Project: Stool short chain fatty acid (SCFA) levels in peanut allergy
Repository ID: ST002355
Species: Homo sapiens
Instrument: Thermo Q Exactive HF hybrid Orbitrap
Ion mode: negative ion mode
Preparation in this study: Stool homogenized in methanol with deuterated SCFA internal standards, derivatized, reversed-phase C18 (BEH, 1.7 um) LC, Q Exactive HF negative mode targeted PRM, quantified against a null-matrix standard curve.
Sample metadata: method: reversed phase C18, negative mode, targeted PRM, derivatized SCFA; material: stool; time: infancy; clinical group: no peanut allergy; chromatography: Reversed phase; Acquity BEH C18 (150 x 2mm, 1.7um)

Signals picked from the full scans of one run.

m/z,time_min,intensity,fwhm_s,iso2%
207.984,5.53,7.3e3,17,-
281.936,5.53,7.0e3,6,-
261.966,5.53,6.9e3,5,-
259.968,5.53,6.2e3,4,-
406.025,5.53,5.7e3,1,-
290.874,5.53,5.2e3,4,-
164.895,5.53,5.0e3,7,-
416.003,5.53,4.8e3,1,-
279.938,5.54,2.4e4,7,-
324.964,5.54,1.9e4,6,-
392.952,5.54,1.6e4,8,-
304.907,5.54,1.5e4,7,-
395.909,5.54,1.4e4,70,-
288.937,5.54,1.1e4,88,-
316.017,5.54,8.2e3,7,-
316.933,5.54,7.4e3,8,-
236.912,5.54,6.8e3,4,-
276.923,5.54,6.4e3,3,-
332.933,5.54,6.2e3,2,-
207.976,5.54,6.1e3,15,-
400.910,5.54,6.0e3,5,-
419.206,5.54,2.2e4,5,-
365.890,5.54,1.1e4,3,-
267.848,5.54,6.6e3,9,-
209.834,5.54,6.0e3,6,-
284.955,5.54,4.9e3,3,-
271.902,5.55,5.5e3,2,-
232.764,5.55,4.9e3,5,-
267.887,5.55,7.3e3,28,-
183.913,5.55,5.8e3,5,-
390.893,5.55,5.6e3,7,-
178.025,5.55,1.9e4,8,-
199.899,5.55,1.3e4,5,-
217.021,5.55,7.4e3,9,-
244.888,5.55,6.7e3,8,-
295.906,5.55,6.0e3,7,-
158.014,5.55,5.9e3,3,-
361.091,5.55,5.8e3,5,-
482.202,5.55,5.0e3,3,-
279.110,5.56,7.2e3,2,-
226.111,5.56,5.6e3,5,-
363.876,5.56,5.3e3,2,-
165.930,5.56,5.1e3,4,-
366.888,5.56,7.7e3,19,-
259.920,5.56,6.9e3,3,-
226.900,5.56,6.3e3,8,-
287.913,5.56,5.5e3,2,-
162.982,5.56,5.2e3,3,-
433.838,5.56,5.2e3,3,-
189.053,5.57,5.9e3,8,-
316.061,5.57,5.0e3,2,-
352.920,5.57,6.8e3,17,-
364.080,5.58,2.8e4,3,-
482.104,5.58,1.6e4,3,-
450.093,5.58,1.5e4,3,-
428.095,5.58,1.0e4,3,-
322.069,5.58,6.6e3,2,-
246.052,5.58,6.1e3,2,-
320.051,5.58,5.7e3,4,-
334.881,5.58,5.3e3,5,-
248.032,5.59,1.6e4,3,-
290.042,5.59,1.1e4,4,-
304.058,5.59,7.8e3,3,-
242.876,5.59,7.1e3,27,-
354.896,5.59,6.5e3,3,-
209.919,5.59,5.9e3,12,-
256.937,5.59,5.8e3,6,-
289.891,5.59,4.8e3,5,-
450.078,5.59,2.8e4,3,-
324.909,5.59,5.3e3,5,-
177.952,5.59,4.8e3,2,-
492.807,5.59,5.9e3,6,-
159.886,5.59,5.5e3,5,-
264.910,5.59,5.0e3,3,-
477.112,5.60,1.2e4,3,-
385.940,5.60,8.1e3,6,-
276.923,5.60,5.9e3,3,-
180.085,5.60,1.3e4,4,-
436.878,5.60,1.3e4,34,-
324.943,5.60,7.2e3,14,-
158.892,5.60,5.6e3,4,-
228.994,5.60,5.2e3,4,-
365.093,5.62,1.9e4,3,-
154.014,5.62,7.2e3,4,-
158.015,5.62,6.2e3,3,-
168.002,5.62,5.7e3,4,-
196.944,5.62,5.5e3,4,-
292.871,5.62,5.4e3,7,-
155.071,5.62,5.4e3,3,-
329.137,5.62,1.4e4,2,-
168.905,5.62,7.2e3,13,-
423.844,5.62,5.8e3,5,-
342.825,5.62,5.8e3,4,-
441.894,5.62,5.5e3,4,-
375.143,5.63,1.0e4,2,-
282.880,5.63,6.5e3,9,-
300.920,5.63,6.5e3,10,-
161.893,5.63,4.8e3,2,-
180.812,5.63,8.6e3,15,-
222.916,5.63,5.9e3,7,-
